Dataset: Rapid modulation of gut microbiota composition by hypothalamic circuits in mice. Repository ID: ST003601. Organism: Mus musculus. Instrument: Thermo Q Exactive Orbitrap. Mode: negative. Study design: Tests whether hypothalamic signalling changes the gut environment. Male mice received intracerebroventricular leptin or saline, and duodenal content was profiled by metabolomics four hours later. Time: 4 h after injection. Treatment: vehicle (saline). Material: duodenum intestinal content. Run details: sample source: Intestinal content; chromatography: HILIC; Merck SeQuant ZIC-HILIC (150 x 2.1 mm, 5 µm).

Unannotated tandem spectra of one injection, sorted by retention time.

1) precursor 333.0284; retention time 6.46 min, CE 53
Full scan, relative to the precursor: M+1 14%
- Big peaks, > 30 %: 51.908 79.958 133.031 161.025 328.236 333.030

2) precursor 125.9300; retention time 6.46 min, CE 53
- Big peaks, > 30 %: 91.990
- Mid-size peaks, 10–30 %: 71.607

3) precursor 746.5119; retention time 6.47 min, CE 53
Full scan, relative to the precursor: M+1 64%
- Big peaks, > 30 %: 78.959 91.989
- Mid-size peaks, 10–30 %: 69.960 203.842 470.705 657.197

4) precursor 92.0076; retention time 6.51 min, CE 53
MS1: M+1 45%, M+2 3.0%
- Big peaks, > 30 %: 56.937 71.971 89.956

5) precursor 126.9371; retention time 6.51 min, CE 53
- Big peaks, > 30 %: 82.946 91.993
- Mid-size peaks, 10–30 %: 82.942 122.119

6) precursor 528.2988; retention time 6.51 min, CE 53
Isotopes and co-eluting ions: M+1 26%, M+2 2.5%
- Big peaks, > 30 %: 79.958 91.990
- Mid-size peaks, 10–30 %: 80.966
- Small peaks, ≤ 10 %: 136.820 315.842 405.053 409.402

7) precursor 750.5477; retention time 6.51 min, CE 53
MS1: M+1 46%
- Big peaks, > 30 %: 78.959 750.552
- Mid-size peaks, 10–30 %: 432.998
- Small peaks, ≤ 10 %: 120.008 150.051

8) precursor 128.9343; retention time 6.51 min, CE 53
- Big peaks, > 30 %: 84.944 91.988 91.994
- Mid-size peaks, 10–30 %: 55.081 81.024

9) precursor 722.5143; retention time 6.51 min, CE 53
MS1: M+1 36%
- Big peaks, > 30 %: 78.959 722.519
- Mid-size peaks, 10–30 %: 70.947 84.024 91.992 106.945 192.963 210.923 243.185 284.034 320.112 422.829

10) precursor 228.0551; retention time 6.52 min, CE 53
- Big peaks, > 30 %: 65.067 68.996 83.988 89.910 92.062 96.961 104.085 113.032 117.068 146.809

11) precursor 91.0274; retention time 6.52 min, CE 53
- Big peaks, > 30 %: 59.937 74.562 85.281 86.511

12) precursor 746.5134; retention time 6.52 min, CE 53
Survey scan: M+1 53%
- Big peaks, > 30 %: 78.959
- Mid-size peaks, 10–30 %: 75.087 453.483 530.139
